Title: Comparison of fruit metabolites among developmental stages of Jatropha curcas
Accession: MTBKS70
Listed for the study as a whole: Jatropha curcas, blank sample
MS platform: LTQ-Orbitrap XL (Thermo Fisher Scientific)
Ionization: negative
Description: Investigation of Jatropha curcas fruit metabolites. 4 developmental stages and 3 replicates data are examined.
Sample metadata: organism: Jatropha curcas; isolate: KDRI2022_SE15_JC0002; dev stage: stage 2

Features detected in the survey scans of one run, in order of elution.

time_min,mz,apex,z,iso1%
22.89,552.045,5.0e5,2,68
22.89,225.065,1.0e5,-,-
22.92,1091.118,2.7e5,1,68
22.92,577.081,1.3e5,-,-
22.92,1133.092,1.1e5,1,60
22.95,147.045,5.4e5,-,-
22.95,670.205,2.0e5,1,49
22.95,643.201,1.9e5,-,-
22.95,173.045,1.6e5,-,-
22.98,435.128,9.4e5,1,22
22.98,1105.098,9.2e5,1,50
22.98,489.102,4.0e5,1,21
22.98,623.102,3.9e5,-,-
22.98,501.160,1.2e5,-,-
23.01,479.248,2.5e5,1,26
23.01,567.206,2.4e5,1,33
23.01,737.134,1.7e5,1,58
23.04,1207.014,2.9e5,2,154
23.04,1358.017,2.0e5,2,142
23.07,537.123,4.9e5,1,26
23.07,905.009,3.6e5,1,40
23.07,1056.012,2.6e5,2,89
23.07,839.129,1.3e5,-,-
23.10,1131.324,1.3e5,1,52
23.10,617.113,1.2e5,-,-
23.12,821.192,1.2e5,-,-
23.15,518.216,1.0e6,1,26
23.15,519.186,5.0e5,1,31
23.15,868.294,1.3e5,1,54
23.18,879.160,1.0e6,1,41
23.18,313.071,3.1e5,1,17
23.18,782.221,2.7e5,1,42
23.18,507.113,2.4e5,1,32
23.18,867.233,2.4e5,1,44
23.18,197.045,2.1e5,-,-
23.21,798.216,8.4e5,1,37
23.21,883.228,6.0e5,1,50
23.21,669.076,5.4e5,1,25
23.21,485.084,5.3e5,1,21
23.21,167.035,3.9e5,-,-
23.21,899.222,3.4e5,1,51
23.21,926.263,2.6e5,1,34
23.21,512.103,2.4e5,-,-
23.21,967.103,2.1e5,1,42
23.21,1011.275,1.6e5,1,49
23.21,1027.269,1.4e5,-,-
23.21,303.050,1.3e5,-,-
23.21,797.123,1.3e5,-,-
23.21,287.076,1.2e5,-,-
23.21,1137.088,1.1e5,-,-
23.21,285.040,1.0e5,-,-
23.23,539.055,2.1e5,2,64
23.23,536.227,1.9e5,-,-
23.23,1079.119,1.7e5,1,62
23.23,925.332,1.5e5,-,-
23.23,909.337,1.2e5,-,-
23.23,625.212,1.0e5,-,-
23.26,567.206,1.4e5,-,-
23.29,393.175,9.0e5,1,19
23.29,641.113,2.7e5,1,51
23.29,320.053,1.1e5,-,-
23.32,217.108,3.3e5,-,-
23.32,847.133,2.7e5,1,43
23.32,1129.061,2.3e5,1,56
23.32,581.105,1.0e5,-,-
23.35,491.045,9.9e5,2,40
23.35,482.040,5.9e5,2,51
23.35,471.186,5.1e5,1,22
23.35,539.248,1.8e5,1,29
23.35,455.212,1.4e5,-,-
23.35,894.237,1.2e5,1,42
23.38,965.086,2.3e5,1,40
23.38,1029.103,1.6e5,1,37
23.38,755.144,1.6e5,1,31
23.38,121.029,1.1e5,-,-
23.40,580.040,6.6e5,2,74
23.40,365.144,3.1e5,-,-
23.40,133.014,2.9e5,-,-
23.40,659.051,2.5e5,2,82
23.43,583.108,5.9e5,1,35
23.43,1103.082,3.2e5,1,45
23.43,564.027,2.0e5,2,40
23.43,551.037,1.4e5,-,-
23.43,1065.140,1.3e5,-,-
23.46,1047.129,1.6e5,1,54
23.46,629.113,1.1e5,-,-
23.46,477.233,1.1e5,-,-
23.52,519.207,1.1e5,-,-
23.52,452.048,1.1e5,-,-
23.55,361.092,3.1e5,-,-
23.55,739.149,1.2e5,-,-
23.58,377.181,6.1e5,1,17
23.61,391.139,1.7e5,-,-
23.64,617.113,1.5e5,-,-
23.64,523.253,1.5e5,-,-
23.64,619.238,1.3e5,1,33
23.64,631.164,1.1e5,-,-
23.67,177.040,1.7e5,-,-
23.67,355.103,1.1e5,-,-
23.67,539.056,1.0e5,-,-
23.70,183.030,8.5e5,-,-
23.70,643.056,7.3e5,1,31
23.70,755.144,3.3e5,1,30
23.70,441.009,1.1e5,-,-
23.73,171.066,1.6e5,-,-
23.76,447.092,7.1e5,1,22
23.76,565.191,1.4e5,-,-
23.76,591.175,1.0e5,-,-
23.79,920.114,1.8e5,-,-
23.79,475.217,1.8e5,-,-
23.79,720.315,1.5e5,-,-
23.79,407.183,1.1e5,-,-
23.82,631.092,4.6e5,1,35
23.82,471.186,4.5e5,1,29
23.82,601.154,3.5e5,1,39
23.82,573.123,2.8e5,-,-
23.85,473.165,9.3e5,1,23
23.87,409.207,5.5e5,1,18
23.87,758.316,2.9e5,-,-
23.87,445.183,2.0e5,-,-
23.87,629.175,1.6e5,-,-
23.87,279.090,1.5e5,-,-
23.87,559.201,1.2e5,-,-
23.90,497.165,2.2e5,1,25
23.90,957.074,1.2e5,1,45
23.93,509.223,1.1e5,-,-
23.96,460.045,4.2e5,2,53
23.99,451.040,9.3e5,2,42
23.99,163.040,2.7e5,-,-
24.02,287.149,8.1e5,1,15
24.02,377.181,1.6e5,-,-
24.02,764.211,1.1e5,1,66
24.05,427.160,6.6e5,1,17
24.05,523.238,1.1e5,-,-
24.05,483.048,1.1e5,2,64
24.08,409.207,5.6e5,1,20
24.08,758.316,2.7e5,1,39
24.08,445.183,2.2e5,-,-
24.08,629.176,2.1e5,-,-
24.08,463.254,1.7e5,-,-
24.08,631.172,1.1e5,-,-
24.11,431.097,5.1e5,1,19
24.11,424.179,1.4e5,-,-
24.14,580.040,6.2e5,2,46
24.14,449.108,1.7e5,-,-
24.14,450.993,1.2e5,-,-
24.14,571.035,1.1e5,2,60
24.17,1161.088,9.2e5,1,60
24.17,443.155,3.2e5,1,24
24.20,617.113,9.2e5,1,34
24.20,625.270,3.1e5,1,26
24.20,671.087,2.9e5,1,37
24.20,684.149,2.1e5,1,34
24.20,398.035,2.0e5,1,13
24.20,257.139,1.2e5,-,-
24.23,419.191,6.4e5,1,20
24.23,754.124,4.2e5,1,35
24.23,480.024,1.5e5,2,50
24.23,371.017,1.2e5,-,-
24.26,489.030,6.1e5,2,47
24.26,373.186,3.5e5,-,-
24.26,527.188,1.2e5,-,-
24.26,477.233,1.2e5,-,-
24.29,419.097,1.5e5,-,-
24.32,241.144,2.7e5,-,-
24.35,440.927,1.0e6,-,-
24.35,570.067,8.9e5,-,-
24.35,659.393,8.3e5,-,-
24.35,438.930,8.2e5,1,18
24.35,303.050,4.9e5,1,16
24.35,528.164,4.9e5,-,-
24.35,384.078,2.5e5,-,-
24.35,164.950,2.2e5,-,-
24.35,754.284,1.9e5,-,-
24.35,833.356,1.7e5,-,-
24.35,396.058,1.7e5,2,36
24.35,625.144,1.4e5,-,-
24.35,444.921,1.4e5,-,-
24.40,583.107,4.1e5,1,24
24.40,673.212,2.1e5,1,38
24.40,1065.140,1.2e5,-,-
24.43,601.082,1.0e5,-,-
24.46,481.134,5.7e5,1,20
24.46,435.128,1.9e5,-,-
24.49,523.238,4.4e5,1,32
24.49,377.050,2.9e5,2,34
24.49,791.084,1.2e5,-,-
24.49,603.243,1.1e5,-,-
24.52,495.222,2.2e5,1,32
24.52,601.227,1.2e5,-,-
24.52,649.248,1.2e5,-,-
24.52,595.295,1.0e5,-,-
24.55,227.065,2.0e5,-,-
24.58,580.040,6.4e5,2,49
24.58,225.065,1.4e5,-,-
24.58,659.050,1.3e5,2,58
24.58,413.144,1.2e5,-,-
24.58,571.034,1.2e5,2,47
24.61,437.053,5.5e5,1,20
24.64,510.153,1.0e5,-,-
